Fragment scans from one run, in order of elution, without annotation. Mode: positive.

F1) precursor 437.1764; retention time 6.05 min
strong (>33%): [437.182]
medium (8-33%): [360.134]
weak (<8%): [175.044, 273.074, 283.098, 285.129, 294.087, 359.097, 359.129, 359.161, 361.143, 378.871, 422.169, 434.854]

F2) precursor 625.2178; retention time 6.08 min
strong (>33%): [262.075, 271.080, 280.085, 383.122, 392.128]
medium (8-33%): [289.091, 317.068, 384.127, 386.131, 393.132, 504.171, 504.676, 505.170]
weak (<8%): [263.079]

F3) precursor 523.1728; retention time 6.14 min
strong (>33%): [265.083]
medium (8-33%): [259.097, 260.099, 261.102, 266.088, 281.079]
weak (<8%): [262.104, 282.078, 287.076, 288.086, 296.080, 297.088, 299.088, 353.114]

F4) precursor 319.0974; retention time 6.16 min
strong (>33%): [259.097, 281.078, 287.076, 296.081, 305.086]
medium (8-33%): [176.042, 278.071, 297.087, 299.088, 315.052]
weak (<8%): [189.051, 217.048, 226.058, 317.104]

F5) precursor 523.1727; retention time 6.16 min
strong (>33%): [265.083]
medium (8-33%): [266.089, 281.079]
weak (<8%): [259.096, 260.100, 262.104, 266.117, 282.078, 283.092, 287.081, 296.079, 299.085, 521.161, 521.658]

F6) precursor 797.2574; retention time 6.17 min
strong (>33%): [281.079]
medium (8-33%): [282.079, 299.089, 539.168]
weak (<8%): [281.007, 300.092, 322.103, 540.173, 541.177]

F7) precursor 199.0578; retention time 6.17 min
strong (>33%): [174.972, 176.040, 185.045, 192.982]
medium (8-33%): [115.961, 145.064, 147.021, 155.040, 156.964, 166.961, 182.066, 187.052, 194.053, 197.060]

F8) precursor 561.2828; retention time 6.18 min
strong (>33%): [259.098, 303.191]
medium (8-33%): [243.171, 281.076, 304.194]
weak (<8%): [81.031, 83.010, 141.054, 147.112, 221.922, 261.105, 299.076, 300.123, 558.301]

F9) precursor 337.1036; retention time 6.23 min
strong (>33%): [337.107]
medium (8-33%): [294.911, 310.075]
weak (<8%): [189.052, 214.123, 229.078, 257.124, 264.066, 269.041, 276.919, 281.197, 297.118, 317.888, 335.257]

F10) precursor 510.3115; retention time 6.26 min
strong (>33%): [510.311]
medium (8-33%): [280.130, 399.268]
weak (<8%): [251.070, 281.079, 282.084, 355.202, 356.210, 384.246, 385.251, 400.272, 422.174, 466.252, 482.315]

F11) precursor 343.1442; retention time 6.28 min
strong (>33%): [105.032, 119.049, 222.090, 224.107, 343.146]
medium (8-33%): [221.107, 223.095, 229.084, 341.122]
weak (<8%): [120.041, 222.046, 252.872, 301.684, 314.926]

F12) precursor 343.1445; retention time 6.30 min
strong (>33%): [105.034, 119.048, 222.092, 343.145]
medium (8-33%): [91.055, 122.060, 221.110, 224.106, 261.070, 306.887, 341.123]
weak (<8%): [223.091, 308.097, 316.085]

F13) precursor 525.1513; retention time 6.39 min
strong (>33%): [267.064, 525.151]
medium (8-33%): [253.050, 267.095, 295.093]
weak (<8%): [230.087, 282.154, 284.071, 296.096, 315.835, 321.086, 322.102, 371.160, 465.840]

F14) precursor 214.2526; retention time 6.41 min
strong (>33%): [214.255]
medium (8-33%): [85.096, 143.994, 144.985, 144.998, 161.038, 171.020, 185.021, 185.058, 190.070, 193.057, 199.065, 200.167]
weak (<8%): [192.964]

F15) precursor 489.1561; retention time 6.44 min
strong (>33%): [245.080]
medium (8-33%): [203.070, 246.087, 464.867]
weak (<8%): [175.036, 189.057, 204.072, 244.112, 251.070, 265.085, 361.073, 428.864, 446.879, 487.160]

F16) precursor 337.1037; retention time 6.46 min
strong (>33%): [337.107]
medium (8-33%): [161.116, 170.126, 211.988, 243.091, 249.078, 281.024, 281.076, 308.105, 317.908, 323.383]
weak (<8%): [259.098, 279.083, 297.084]

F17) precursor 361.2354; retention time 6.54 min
strong (>33%): [361.238]
medium (8-33%): [201.121, 207.090, 229.080, 259.164, 346.792, 359.109]
weak (<8%): [105.073, 255.143, 286.102, 292.858, 312.960, 359.187, 359.252]

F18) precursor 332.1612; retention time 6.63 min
strong (>33%): [332.157]
medium (8-33%): [105.033, 149.060, 151.067, 194.073, 215.107, 223.151, 245.109, 247.089, 259.098, 264.107, 289.175, 291.096, 300.200]

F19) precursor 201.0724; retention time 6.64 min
strong (>33%): [178.056, 187.063, 201.073]
medium (8-33%): [147.066, 176.975, 190.067, 192.068]
weak (<8%): [95.023, 129.076, 131.046, 139.141, 142.038, 148.042, 192.138]

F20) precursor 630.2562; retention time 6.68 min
strong (>33%): [291.106, 395.151, 395.654, 508.202, 508.704]
medium (8-33%): [282.103, 396.155, 404.155, 509.204]
weak (<8%): [292.109, 396.655, 404.655, 509.704, 528.712]

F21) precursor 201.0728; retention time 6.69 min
strong (>33%): [178.056, 187.064, 201.070]
medium (8-33%): [88.077, 142.032, 160.044, 169.052, 169.156, 176.973, 178.222, 190.062, 191.058, 192.073, 198.979]

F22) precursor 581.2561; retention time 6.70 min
strong (>33%): [581.256]
medium (8-33%): [337.104]
weak (<8%): [90.978, 169.083, 187.094, 209.079, 227.129, 338.111, 339.115, 355.134, 395.168, 435.203, 551.236, 579.255]

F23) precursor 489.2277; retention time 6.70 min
strong (>33%): [245.116]
medium (8-33%): [246.120]
weak (<8%): [189.056, 203.068, 247.119, 251.070, 265.081, 471.173, 472.185, 487.187]

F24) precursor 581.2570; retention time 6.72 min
strong (>33%): [581.258]
medium (8-33%): [579.258]
weak (<8%): [83.087, 119.086, 123.080, 125.094, 169.091, 227.129, 337.103, 338.113, 355.138, 378.920, 395.160, 435.194]

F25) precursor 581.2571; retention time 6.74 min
strong (>33%): [579.263, 581.260]
medium (8-33%): [335.123, 337.106, 559.107]
weak (<8%): [89.062, 169.047, 210.076, 402.770, 411.848, 524.150, 568.128, 575.329, 579.207]

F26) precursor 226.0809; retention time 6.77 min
strong (>33%): [127.115, 131.048, 182.036, 184.970, 187.038, 202.045, 203.066, 212.071, 213.059, 221.076]
medium (8-33%): [133.021, 134.958, 166.002, 177.043]

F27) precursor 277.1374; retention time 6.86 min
strong (>33%): [277.139]
medium (8-33%): [131.002, 156.037, 225.009, 264.066]
weak (<8%): [119.016, 150.036, 167.022, 201.004, 221.111, 232.178, 237.025, 240.114, 248.941]

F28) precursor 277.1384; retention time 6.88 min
strong (>33%): [277.139]
medium (8-33%): [149.013, 156.037]
weak (<8%): [79.052, 121.100, 124.992, 131.001, 140.986, 203.020, 213.924, 234.953, 244.042, 249.120, 264.073]

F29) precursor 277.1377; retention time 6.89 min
strong (>33%): [277.137]
medium (8-33%): [156.039, 234.952, 264.072]
weak (<8%): [107.084, 131.000, 141.018, 167.021, 198.093, 211.978, 252.967, 252.990, 254.962, 259.118]

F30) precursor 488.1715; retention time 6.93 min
strong (>33%): [272.054, 488.172]
medium (8-33%): [244.060, 245.069, 273.060, 274.073, 471.179]
weak (<8%): [189.052, 201.046, 229.086, 251.066, 269.121, 470.161, 472.185]

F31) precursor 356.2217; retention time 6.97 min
strong (>33%): [135.044, 194.081, 354.140, 356.225]
medium (8-33%): [178.089, 233.080, 234.082, 298.068, 331.057, 344.143]
weak (<8%): [256.054, 347.898, 349.062, 354.103]

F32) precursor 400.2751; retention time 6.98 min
strong (>33%): [356.212, 400.273]
weak (<8%): [77.036, 170.963, 291.864, 311.918, 312.152, 331.210, 335.059, 342.208, 353.169, 357.152, 357.213, 373.788]

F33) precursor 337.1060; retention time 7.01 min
strong (>33%): [131.047, 170.965, 220.915, 229.090, 230.826, 256.118, 258.943, 284.055, 294.922, 299.810, 310.068, 312.937, 324.127, 335.215]

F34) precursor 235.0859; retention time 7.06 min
strong (>33%): [175.032, 184.045, 203.063, 212.074, 226.084, 235.083]
medium (8-33%): [129.143, 137.010, 166.027, 187.038, 194.064, 204.991, 205.757, 212.171]

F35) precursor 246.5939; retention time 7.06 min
strong (>33%): [189.054, 206.035]
medium (8-33%): [131.048, 139.022, 161.049, 164.028, 166.200, 174.015, 183.019, 190.056, 191.064, 211.081, 229.094, 234.075]

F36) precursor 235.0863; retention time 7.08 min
strong (>33%): [175.033, 184.039, 203.065, 212.071, 235.086]
medium (8-33%): [117.073, 124.014, 173.132, 196.053, 213.921, 224.130, 226.031, 226.071, 228.970]

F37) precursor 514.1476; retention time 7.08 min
strong (>33%): [244.061, 272.055, 514.148]
medium (8-33%): [189.054, 243.099, 273.063, 511.362]
weak (<8%): [202.049, 230.044, 245.057, 269.087, 416.842, 471.186, 512.349]

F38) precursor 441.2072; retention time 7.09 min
strong (>33%): [131.049, 145.065, 189.054, 190.059, 203.070, 229.082, 239.145, 281.122, 309.147, 319.097, 333.111, 441.214]
medium (8-33%): [159.080, 183.077]

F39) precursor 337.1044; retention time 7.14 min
strong (>33%): [337.106]
weak (<8%): [95.073, 213.058, 219.175, 245.877, 255.076, 281.069, 294.914, 308.906, 310.081, 310.837, 314.927, 322.274, 335.132]

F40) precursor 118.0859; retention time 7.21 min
strong (>33%): [118.086]
medium (8-33%): [115.507]

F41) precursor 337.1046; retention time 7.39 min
strong (>33%): [337.101]
medium (8-33%): [95.088, 133.145, 149.097, 195.051, 201.170, 286.151, 295.161, 314.687, 323.187, 323.687, 335.261]
weak (<8%): [243.926, 323.315]

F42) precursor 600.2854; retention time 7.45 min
strong (>33%): [240.138]
medium (8-33%): [105.071, 241.140]
weak (<8%): [118.062, 144.083, 222.085, 222.128, 238.117, 240.079, 356.167, 358.174, 382.676, 477.216, 597.262]

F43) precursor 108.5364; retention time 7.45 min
strong (>33%): [96.009]
medium (8-33%): [87.998, 91.901]

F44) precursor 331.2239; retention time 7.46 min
strong (>33%): [81.029, 243.171, 331.229]
medium (8-33%): [81.057, 111.041, 149.059, 163.149, 233.902, 246.035, 261.181, 273.082, 273.129, 275.086, 315.242]

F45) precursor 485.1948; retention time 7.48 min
strong (>33%): [189.054, 203.072, 483.273, 485.191]
medium (8-33%): [131.051, 190.059, 283.140, 322.861, 377.104, 419.152, 423.205, 437.186, 443.188]
weak (<8%): [442.195]

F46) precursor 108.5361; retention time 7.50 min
strong (>33%): [82.996, 87.005, 96.007, 98.012, 105.004]
medium (8-33%): [105.143]

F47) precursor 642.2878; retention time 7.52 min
strong (>33%): [642.286]
medium (8-33%): [542.238]
weak (<8%): [437.186, 444.853, 463.211, 464.195, 465.203, 489.908, 528.217, 529.213, 543.241, 568.021, 568.250, 569.245]

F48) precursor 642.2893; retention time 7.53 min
strong (>33%): [642.288]
medium (8-33%): [542.232]
weak (<8%): [350.191, 409.414, 438.179, 454.186, 466.230, 528.221, 529.223, 530.236, 543.234, 568.245, 569.249, 619.099]

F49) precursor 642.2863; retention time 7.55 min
strong (>33%): [642.286]
medium (8-33%): [542.232]
weak (<8%): [437.177, 449.183, 450.168, 464.187, 491.202, 528.216, 529.225, 543.243, 568.248, 569.251, 581.261, 584.245]

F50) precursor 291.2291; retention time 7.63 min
strong (>33%): [291.231]
medium (8-33%): [133.101, 202.954, 215.023, 223.926, 238.021, 251.071, 252.054, 262.915, 263.077, 269.918, 275.076, 277.908, 278.125]

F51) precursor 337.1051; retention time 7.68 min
strong (>33%): [337.103]
medium (8-33%): [277.128, 298.890, 308.871, 308.909, 312.883, 324.192]
weak (<8%): [98.987, 183.112, 188.070, 300.878, 312.931, 325.088, 325.384]

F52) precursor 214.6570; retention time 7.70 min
strong (>33%): [171.097, 179.112, 193.127]
medium (8-33%): [140.097, 170.039, 193.059, 194.132]
weak (<8%): [149.119, 171.045, 171.952, 180.079, 187.128, 198.218, 213.111]

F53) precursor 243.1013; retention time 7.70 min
strong (>33%): [131.047, 154.942, 172.954, 188.067, 190.961, 213.977, 243.099]
medium (8-33%): [118.918, 136.931, 173.061, 189.057, 195.967, 196.013, 223.147]

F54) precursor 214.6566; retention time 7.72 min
strong (>33%): [179.110, 193.125]
medium (8-33%): [140.098, 156.083, 171.098, 179.076]
weak (<8%): [126.083, 152.033, 187.011, 187.060, 193.055, 193.085, 194.081, 201.140]

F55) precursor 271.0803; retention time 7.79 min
strong (>33%): [262.080, 271.080]
medium (8-33%): [210.068, 262.281]
weak (<8%): [127.112, 194.905, 225.090, 227.070, 236.100, 243.102, 246.860, 262.759, 262.827, 269.242]

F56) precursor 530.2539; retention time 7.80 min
strong (>33%): [189.054, 485.195]
medium (8-33%): [131.051, 190.057, 203.071, 255.098, 283.134, 284.136, 486.198, 530.254]
weak (<8%): [199.040, 229.089, 377.102, 487.198]

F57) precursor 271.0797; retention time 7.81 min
strong (>33%): [262.078, 271.083]
medium (8-33%): [182.074, 234.070]
weak (<8%): [151.154, 165.065, 185.049, 201.093, 243.099, 248.082, 255.067, 262.037, 263.051, 269.278]

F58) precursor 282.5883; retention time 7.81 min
strong (>33%): [271.080, 280.086]
medium (8-33%): [168.043, 210.065, 262.077, 272.080]
weak (<8%): [159.038, 165.073, 183.074, 189.057, 201.060, 225.093, 262.281, 273.074]

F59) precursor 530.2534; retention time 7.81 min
strong (>33%): [189.054, 283.133, 485.194]
medium (8-33%): [131.046, 203.071, 255.098, 269.119, 486.198, 530.252]
weak (<8%): [159.042, 229.082, 284.135, 363.087, 485.113]

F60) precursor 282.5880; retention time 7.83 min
strong (>33%): [262.075, 271.080, 280.085]
medium (8-33%): [225.091]
weak (<8%): [159.041, 168.045, 177.050, 183.077, 211.070, 214.828, 256.042, 272.090, 273.075, 280.307]

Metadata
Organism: Citrus sinensis
MS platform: maXis 4G
Preparation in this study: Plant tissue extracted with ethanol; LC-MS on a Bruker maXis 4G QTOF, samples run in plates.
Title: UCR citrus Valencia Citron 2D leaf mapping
